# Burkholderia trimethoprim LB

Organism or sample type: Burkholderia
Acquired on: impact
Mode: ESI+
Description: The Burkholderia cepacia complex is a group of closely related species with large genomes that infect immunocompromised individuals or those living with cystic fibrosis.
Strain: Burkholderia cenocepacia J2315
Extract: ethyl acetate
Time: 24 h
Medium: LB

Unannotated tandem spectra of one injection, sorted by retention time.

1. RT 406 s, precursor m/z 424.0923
164.0929 999
165.0958 87
199.0242 120
211.9958 83
213.0027 33
227.0200 93
245.9836 44
261.0061 145
262.0100 27
424.0922 49

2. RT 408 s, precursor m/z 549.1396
199.0249 173
227.0191 157
231.9920 149
261.0078 187
274.0026 739
275.0050 166
275.9989 161
291.1453 528
531.1213 142
549.1414 999

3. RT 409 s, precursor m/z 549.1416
199.0237 118
227.0191 108
261.0070 180
274.0026 415
291.1448 436
441.1180 124
489.1252 104
501.0713 135
531.1184 146
549.1427 999

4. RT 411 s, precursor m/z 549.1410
199.0243 95
261.0069 132
274.0024 149
291.1447 357
441.1171 72
469.0982 64
489.1246 72
501.0708 126
531.1185 150
549.1404 999

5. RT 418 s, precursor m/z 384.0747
124.0753 999
125.0780 67
199.0240 383
211.9960 286
213.0013 70
227.0192 215
245.9833 179
261.0065 773
262.0109 135
384.0766 141

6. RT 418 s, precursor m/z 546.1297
211.0109 169
223.0124 231
240.9683 94
255.9917 999
256.9955 162
291.1458 536
292.1471 96
501.0734 189
531.1186 217
546.1285 794

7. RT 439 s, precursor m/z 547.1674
181.0858 695
199.0248 287
211.9962 118
227.0196 213
261.0072 401
291.1451 999
347.0635 294
363.0401 183
474.1399 167
547.1675 511

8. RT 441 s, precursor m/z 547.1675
181.0858 859
199.0239 288
227.0193 235
261.0072 420
291.1453 999
347.0630 281
363.0398 315
473.1330 226
474.1390 349
547.1671 463

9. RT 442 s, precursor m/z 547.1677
181.0855 689
199.0245 259
227.0187 201
261.0068 383
291.1450 999
363.0400 572
459.1146 211
473.1309 374
474.1392 555
521.1346 181

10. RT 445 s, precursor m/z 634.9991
328.9951 999
329.9980 124
330.9907 107
602.1208 33

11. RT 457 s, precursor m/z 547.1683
181.0860 337
199.0241 293
227.0183 248
245.9826 121
261.0066 395
291.1446 999
347.0624 141
363.0408 123
474.1396 119
547.1669 212

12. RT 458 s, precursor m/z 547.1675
181.0856 508
199.0242 342
211.9951 136
227.0191 211
261.0069 420
291.1446 999
347.0639 230
363.0401 136
474.1383 160
547.1678 342

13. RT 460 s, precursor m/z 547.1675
181.0860 338
199.0243 324
227.0195 280
261.0079 397
291.1451 999
455.1378 232
487.1102 221
501.0727 397
531.1189 292
547.1673 235

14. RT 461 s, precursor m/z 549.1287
199.0242 192
211.9963 89
227.0192 169
245.9831 83
261.0065 273
291.1448 631
487.1075 73
501.0718 119
531.1187 95
549.1282 999

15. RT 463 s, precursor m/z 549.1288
199.0241 126
227.0184 107
261.0069 170
291.1444 398
427.1416 75
469.0990 73
487.1086 94
501.0712 155
531.1190 91
549.1285 999

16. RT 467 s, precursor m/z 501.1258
393.1017 35
393.1555 50
426.1371 50
443.0842 50
454.1300 94
471.0804 285
472.0811 96
485.0915 63
501.1259 999

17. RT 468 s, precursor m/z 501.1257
393.1534 46
454.1286 89
471.0794 307
472.0807 107
486.1030 44
501.1247 999

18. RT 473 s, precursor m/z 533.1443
181.0855 92
184.9720 100
199.9965 143
215.0193 725
216.0233 73
227.9909 271
255.9916 62
261.0095 66
503.0881 90
533.1450 999

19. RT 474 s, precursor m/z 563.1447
181.0858 982
182.0892 97
232.0967 156
300.0288 168
332.9920 36
363.0403 799
364.0441 150
365.0381 68
531.1187 102
563.1448 999

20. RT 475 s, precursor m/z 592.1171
123.0664 75
267.9915 304
286.9563 999
287.9590 145
288.9520 129
291.1453 561
301.9790 250
303.1461 119
315.1452 81
592.1169 837

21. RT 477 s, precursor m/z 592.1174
267.9926 285
286.9565 999
287.9588 138
288.9530 128
291.1454 517
292.1490 76
301.9799 251
303.1451 120
315.1456 109
592.1175 886

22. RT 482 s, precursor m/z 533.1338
439.1247 48
457.0827 75
475.0924 29
485.1312 130
486.1348 35
503.0876 257
504.0900 62
517.1029 72
518.1091 49
533.1339 999

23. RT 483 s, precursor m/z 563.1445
181.0854 821
182.0890 74
232.0964 140
300.0288 148
332.9926 42
363.0396 776
364.0425 143
365.0367 88
531.1182 111
563.1445 999

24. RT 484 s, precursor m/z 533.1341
439.1262 42
457.0814 69
485.1309 112
486.1336 38
503.0870 237
504.0891 79
505.0854 31
517.1038 69
518.1077 42
533.1338 999

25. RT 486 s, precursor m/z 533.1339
485.1301 117
503.0861 224
504.0897 55
517.1054 86
533.1334 999

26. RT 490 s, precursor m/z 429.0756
123.1167 77
169.0756 999
170.0789 134
199.0244 312
211.9955 208
227.0190 237
245.9828 149
261.0069 644
427.2793 325
429.0749 260

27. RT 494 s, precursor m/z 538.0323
199.0244 321
211.9959 139
213.0032 54
214.0100 53
227.0192 301
245.9838 130
261.0070 999
262.0090 138
263.0034 89
538.0331 124

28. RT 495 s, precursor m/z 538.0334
199.0244 314
211.9957 146
214.0105 38
227.0192 259
245.9842 119
261.0069 999
262.0098 141
263.0023 69
278.0341 43
538.0330 142

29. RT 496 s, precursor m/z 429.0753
169.0759 999
170.0788 105
199.0246 384
211.9959 213
213.0028 52
227.0191 244
245.9837 146
261.0068 579
262.0092 62
429.0757 274

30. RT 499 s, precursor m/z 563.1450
181.0857 945
182.0886 76
232.0970 166
300.0294 130
332.9930 47
363.0397 813
364.0425 156
365.0366 86
531.1180 85
563.1431 999

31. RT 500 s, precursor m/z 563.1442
181.0856 999
182.0889 86
232.0971 157
300.0288 154
332.9935 44
363.0397 740
364.0437 135
365.0369 92
531.1182 79
563.1442 763

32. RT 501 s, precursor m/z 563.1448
181.0857 999
182.0894 96
232.0972 162
300.0294 149
332.9927 36
363.0402 717
364.0441 138
365.0381 90
531.1187 83
563.1442 741

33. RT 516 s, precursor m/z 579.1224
181.0854 84
363.0376 55
499.1477 139
517.1019 799
518.1058 200
519.1019 121
532.1255 55
579.1215 999

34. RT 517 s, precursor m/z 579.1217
181.0853 97
363.0394 65
499.1466 189
500.1508 30
517.1031 842
518.1060 203
519.0997 98
532.1263 65
579.1218 999

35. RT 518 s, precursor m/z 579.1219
181.0861 112
363.0403 81
484.1234 31
499.1458 214
500.1517 46
517.1034 999
518.1061 255
519.1019 128
532.1257 69
579.1207 922

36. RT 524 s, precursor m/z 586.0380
245.0369 95
262.0412 89
265.0098 142
277.0075 178
280.0326 627
281.0324 93
292.0319 999
293.0348 146
294.0301 70
310.0428 203

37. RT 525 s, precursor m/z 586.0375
245.0358 129
262.0401 86
265.0083 167
277.0089 194
280.0312 588
281.0334 53
292.0325 999
293.0348 197
294.0289 90
310.0429 196

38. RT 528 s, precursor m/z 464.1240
136.0617 680
148.0615 383
199.0251 180
204.1237 999
205.1271 134
211.9954 104
227.0194 122
245.9841 80
261.0072 192
464.1235 77

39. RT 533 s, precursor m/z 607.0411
282.9892 575
283.9913 59
284.9844 55
315.0151 999
316.0180 132
317.0116 75

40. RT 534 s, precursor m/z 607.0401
282.9889 636
283.9951 75
284.9860 50
315.0149 999
316.0175 133
317.0118 101

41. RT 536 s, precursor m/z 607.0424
282.9886 579
283.9916 72
284.9842 46
315.0147 999
316.0173 115
317.0116 86
333.0266 40

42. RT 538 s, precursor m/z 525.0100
240.0150 884
241.0188 122
255.9920 655
256.9960 106
270.0073 92
434.9974 186
467.9771 96
483.0004 399
484.0010 97
525.0096 999

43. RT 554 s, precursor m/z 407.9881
106.9981 930
255.9914 599
283.9868 240
299.9637 572
300.9674 120
301.9969 268
327.9601 215
345.9697 292
360.9926 999
361.9957 164

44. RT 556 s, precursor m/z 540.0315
240.0156 38
265.0094 169
280.0320 999
281.0337 123
282.0276 80
497.0145 46
540.0316 263

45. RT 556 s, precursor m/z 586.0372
245.0365 50
265.0094 125
277.0082 127
280.0327 481
281.0327 58
292.0319 999
293.0338 117
294.0294 58
310.0435 62
586.0372 67

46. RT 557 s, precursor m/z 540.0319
265.0086 150
280.0321 999
281.0355 112
282.0306 54
540.0313 297

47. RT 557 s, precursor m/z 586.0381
262.0403 62
265.0088 118
277.0094 175
280.0317 552
281.0360 51
292.0321 999
293.0336 140
294.0282 72
310.0431 121
586.0360 59

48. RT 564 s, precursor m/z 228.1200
140.0382 67
196.5961 70
201.5878 55
207.6061 388
208.1087 93
208.5975 48
216.6116 999
217.1132 241
217.6146 49
225.6166 93

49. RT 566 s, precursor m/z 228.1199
140.0385 289
158.0491 200
208.1084 435
209.1000 121
217.1136 999

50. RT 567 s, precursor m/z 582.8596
376.2574 55
395.2325 999
395.7344 510
396.2365 115
396.7356 46
404.2386 565
404.7414 225
405.2423 69
582.8580 804

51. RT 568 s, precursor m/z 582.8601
376.2593 43
395.2330 999
395.7346 476
396.2342 128
404.2403 516
404.7414 218
405.2410 66
582.8594 757

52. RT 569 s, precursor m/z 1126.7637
376.2592 999
377.2624 238
378.2652 28
394.2702 28
751.5115 254
752.5142 122
753.5176 24

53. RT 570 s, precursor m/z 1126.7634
376.2589 999
377.2622 223
378.2660 26
394.2697 21
751.5095 223
752.5131 104
753.5150 22

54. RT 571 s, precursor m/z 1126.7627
376.2590 999
377.2623 219
378.2660 25
394.2694 24
751.5092 185
752.5128 85

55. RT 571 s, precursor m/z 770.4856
376.2587 52
393.2852 27
395.2325 48
395.7340 22
398.2403 999
399.2437 180
404.2378 24
582.8572 26
583.3594 23

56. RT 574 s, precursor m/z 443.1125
167.1174 90
195.1122 294
199.0243 316
211.9958 200
213.0028 58
227.0197 208
245.9822 139
261.0072 999
262.0105 122
263.0036 81

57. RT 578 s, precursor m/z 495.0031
215.0174 30
237.0005 80
280.9900 999
281.9933 114
282.9887 65
495.0023 822

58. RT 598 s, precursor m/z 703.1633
289.9785 104
409.1743 999
410.1783 192
411.1831 27

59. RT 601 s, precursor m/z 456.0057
360.9914 60
374.0151 76
375.9780 55
376.0311 80
393.9858 99
408.0020 102
409.9988 84
425.9606 124
454.1760 72
456.0060 999

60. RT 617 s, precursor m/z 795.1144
256.9761 23
276.9474 999
277.9507 119
278.9431 130
290.9630 24
291.1451 43
394.9551 27
410.9851 43
504.9753 45
795.1121 315

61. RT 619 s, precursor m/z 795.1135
229.0359 25
256.9758 22
276.9480 999
277.9504 107
278.9451 126
291.1461 49
394.9514 24
410.9840 44
504.9752 50
795.1124 311

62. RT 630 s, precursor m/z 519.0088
199.0243 264
211.9959 135
227.0189 225
245.9837 98
261.0068 999
262.0094 103
263.0021 100
331.0106 46
409.9759 74
471.0039 98

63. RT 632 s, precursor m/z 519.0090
199.0242 261
211.9959 92
213.0018 46
227.0192 197
245.9832 87
261.0066 999
262.0094 119
263.0040 88
409.9758 79
471.0032 100

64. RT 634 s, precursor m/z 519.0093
199.0240 322
211.9957 146
213.0030 53
227.0193 246
245.9832 112
261.0069 999
262.0088 96
263.0035 77
409.9773 90
471.0057 105

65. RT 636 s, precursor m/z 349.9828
106.9986 558
228.9686 126
243.9917 999
244.9947 107
245.9881 112
287.9636 418
301.9794 117
302.9872 793
303.9892 97
304.9829 86

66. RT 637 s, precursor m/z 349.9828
106.9984 551
228.9694 128
243.9911 999
244.9945 116
245.9896 98
287.9641 417
301.9789 143
302.9868 761
303.9882 126
304.9832 97

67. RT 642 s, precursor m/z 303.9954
222.0041 88
223.0121 160
240.9682 66
241.9760 228
243.9913 70
254.9843 101
255.9918 150
257.0000 322
273.9491 66
303.9951 999

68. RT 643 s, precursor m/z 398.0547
171.0303 52
199.0247 340
211.9958 187
213.0018 39
214.0101 50
227.0199 219
245.9838 152
261.0071 999
262.0088 104
263.0030 71

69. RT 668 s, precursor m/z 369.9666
83.0502 48
313.1186 67
369.9669 999

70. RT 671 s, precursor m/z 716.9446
369.9664 999
370.9697 138
371.9622 127

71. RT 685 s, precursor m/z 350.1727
123.1180 74
124.1122 483
136.0524 999
138.0500 214
162.0686 51
255.9906 52
256.1542 66
289.9803 178
302.9880 77
350.1725 394

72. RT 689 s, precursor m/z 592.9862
268.9999 114
287.9625 86
296.9934 213
302.9872 936
303.9901 117
304.9839 74
313.9989 72
315.0049 999
316.0083 146
317.0003 100

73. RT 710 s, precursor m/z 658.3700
70.0286 489
121.0647 363
138.0911 491
139.0505 405
207.1125 999
208.1168 89
276.1334 168
452.2646 543
453.2680 174
658.3685 103

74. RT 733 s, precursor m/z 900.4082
181.0856 184
232.0976 39
300.0297 99
363.0391 70
531.1193 433
532.1221 138
533.1162 64
900.4048 999

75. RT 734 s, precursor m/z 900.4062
181.0859 155
232.0972 45
300.0289 73
363.0405 80
531.1204 469
532.1232 119
533.1182 82
900.4059 999

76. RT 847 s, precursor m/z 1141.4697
1141.4663 999

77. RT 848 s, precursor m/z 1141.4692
1141.4646 999

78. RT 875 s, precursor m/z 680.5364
231.1429 67
350.2581 339
350.7602 140
351.2612 33
353.2660 999
354.2697 194
515.3958 176
515.8978 111
516.3990 43

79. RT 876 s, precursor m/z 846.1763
350.2574 999
350.7591 417
351.2602 107
352.2570 30
515.3945 480
515.8964 289
516.3990 105
516.8994 31
680.5287 28
681.0361 27

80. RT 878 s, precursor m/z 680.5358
231.1432 75
350.2581 378
350.7597 155
351.2613 41
353.2661 999
354.2697 181
515.3957 165
515.8975 115
516.3989 36

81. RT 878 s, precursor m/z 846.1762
350.2578 999
350.7599 418
351.2613 112
351.7614 21
515.3954 439
515.8979 275
516.3997 105
516.9009 28
680.5385 29
681.0378 25

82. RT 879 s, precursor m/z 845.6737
350.2581 999
350.7599 433
351.2615 112
359.2651 28
515.3965 460
515.8972 321
516.3995 109
516.9011 27
680.5345 30
681.0377 31

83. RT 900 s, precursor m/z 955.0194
311.9615 64
489.0038 999
490.0063 215
491.0008 138

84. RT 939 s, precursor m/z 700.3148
95.0855 32
147.1165 23
563.5021 232
659.2859 999
660.2900 370
661.2930 76

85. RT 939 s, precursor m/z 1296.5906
659.2858 999
660.2895 364
661.2914 73
977.4338 170
977.9349 181
978.4367 91
978.9389 36
1293.0748 43
1293.5798 40
1296.5836 465

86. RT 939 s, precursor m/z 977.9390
659.2863 999
659.7891 21
660.2894 326
661.2936 89
974.4255 90
974.9277 186
975.4304 135
975.9304 68
977.9356 820

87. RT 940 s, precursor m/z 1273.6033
525.1797 26
581.2423 405
582.2459 121
637.3046 999
638.3083 350
639.3105 63
1273.6014 513

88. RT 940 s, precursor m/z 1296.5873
659.2869 999
660.2894 345
661.2930 79
977.4362 154
977.9381 143
978.4382 82
1293.0817 73
1293.5792 60
1294.5842 44
1296.5867 431

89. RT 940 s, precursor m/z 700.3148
95.0859 22
147.1166 29
563.5028 149
656.7811 22
659.2859 999
660.2897 355
661.2921 61
665.7842 23

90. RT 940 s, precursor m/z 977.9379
659.2876 999
659.7883 23
660.2917 355
661.2916 70
974.4274 99
974.9287 190
975.4297 139
975.9337 69
976.4290 31
977.9362 917

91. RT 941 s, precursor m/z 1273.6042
581.2430 149
582.2464 44
637.3060 999
638.3094 334
639.3128 71
1273.6030 346

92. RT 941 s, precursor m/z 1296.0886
659.2875 999
660.2912 349
661.2943 67
977.4366 152
977.9379 152
978.4405 86
1292.5784 42
1293.0798 62
1293.5823 82
1296.0865 296

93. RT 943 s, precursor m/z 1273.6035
581.2424 150
582.2454 41
637.3044 999
638.3081 358
639.3121 66
1273.6007 519

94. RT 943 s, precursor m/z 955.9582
525.1808 29
581.2412 297
582.2447 98
637.3038 999
638.3077 358
639.3102 85

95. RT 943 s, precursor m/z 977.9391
659.2863 999
659.7870 21
660.2899 337
661.2931 79
974.4214 24
974.9279 43
975.4336 33
977.9360 807

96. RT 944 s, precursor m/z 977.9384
659.2863 999
660.2894 364
661.2929 68
974.9278 28
977.9357 766

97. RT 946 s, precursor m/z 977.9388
659.2869 999
660.2913 356
661.2928 75
931.4902 24
974.9323 28
975.4290 23
977.9372 838

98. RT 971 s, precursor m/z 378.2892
112.0282 165
112.9911 43
131.0014 299
149.0122 85
223.0495 64
245.1592 48
323.2257 205
341.2363 186
359.2487 111
378.2881 999

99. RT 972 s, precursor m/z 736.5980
245.1594 22
378.2888 215
378.7902 95
379.2905 23
381.2970 999
382.3003 196
557.4415 138
557.9438 91
558.4468 37

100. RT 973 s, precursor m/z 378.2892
112.0280 212
131.0017 315
149.0121 76
223.0498 92
245.1619 52
323.2248 209
324.2288 48
341.2357 209
359.2462 106
378.2885 999

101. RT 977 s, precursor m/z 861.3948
181.0861 240
232.0980 46
300.0292 86
313.2732 87
363.0422 83
531.1191 266
532.1214 95
861.3949 999

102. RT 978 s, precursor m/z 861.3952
181.0857 245
232.0963 47
300.0291 68
313.2744 57
363.0415 65
531.1202 275
532.1220 95
861.3950 999

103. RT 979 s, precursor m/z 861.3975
181.0864 222
232.0965 46
300.0288 74
313.2741 55
363.0416 75
531.1190 242
532.1213 85
861.3942 999

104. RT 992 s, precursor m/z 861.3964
181.0855 273
182.0896 29
232.0970 64
300.0293 115
313.2740 35
363.0399 166
531.1182 446
532.1215 105
533.1177 44
861.3930 999

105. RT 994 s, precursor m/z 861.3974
181.0856 285
232.0964 57
300.0294 123
313.2736 36
363.0405 135
364.0421 33
531.1190 412
532.1216 111
533.1151 60
861.3939 999

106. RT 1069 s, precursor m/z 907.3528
907.3491 999

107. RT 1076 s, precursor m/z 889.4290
181.0865 135
300.0274 101
341.3057 73
363.0394 55
531.1194 230
889.4264 999

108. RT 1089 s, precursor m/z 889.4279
181.0857 238
182.0889 24
232.0968 43
300.0294 98
363.0391 105
531.1182 360
532.1216 96
533.1166 54
889.4258 999

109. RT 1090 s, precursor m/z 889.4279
181.0858 235
182.0908 24
232.0966 52
300.0284 95
363.0411 93
364.0417 25
531.1185 361
532.1212 99
533.1186 45
889.4238 999

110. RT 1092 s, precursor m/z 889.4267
181.0854 132
232.0969 34
300.0297 80
363.0397 70
531.1177 288
532.1205 70
533.1152 46
889.4240 999

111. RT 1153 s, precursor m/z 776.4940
83.0486 29
111.0437 81
119.0854 999
120.0891 88
129.0557 49
133.0653 55
135.0813 29
731.4352 81
732.4379 35
776.4928 222

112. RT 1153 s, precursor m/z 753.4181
120.9664 52
164.0090 46
195.0018 85
753.4182 999

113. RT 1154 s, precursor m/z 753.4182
120.9663 45
195.0035 95
753.4170 999

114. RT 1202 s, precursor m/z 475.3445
136.9538 187
150.9698 233
166.9645 153
193.0170 999
194.0169 225
209.0115 248
249.0791 308
267.0895 189
283.0852 140
475.3455 809

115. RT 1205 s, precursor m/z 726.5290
91.0541 41
111.0439 50
119.0853 999
120.0886 102
129.0544 71
133.0647 22
135.0801 50
681.4709 64
682.4746 25
726.5289 180

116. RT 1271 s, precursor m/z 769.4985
81.0703 36
95.0844 35
120.9657 106
149.1300 31
164.0074 82
176.9913 37
195.0022 999
766.5337 49
767.5350 64
769.4966 303

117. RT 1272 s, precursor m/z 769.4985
83.0849 33
95.0849 43
120.9659 106
164.0084 80
176.9927 48
195.0023 999
196.0061 36
766.5334 50
767.5364 46
769.4975 295

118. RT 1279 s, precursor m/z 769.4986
81.0696 48
95.0856 65
120.9658 163
164.0081 117
176.9910 57
195.0026 999
766.5359 143
767.5347 137
769.5005 471

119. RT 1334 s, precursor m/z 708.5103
439.2029 243
440.2050 75
495.2661 999
496.2705 329
551.3294 463
552.3328 212
607.3912 123
663.4530 563
664.4562 241
708.5109 859

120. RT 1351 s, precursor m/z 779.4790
176.9924 44
198.9741 999
199.9764 46
216.9842 161
301.2116 74
313.2116 34
489.2596 30
501.2597 51
523.2417 37
779.4811 119
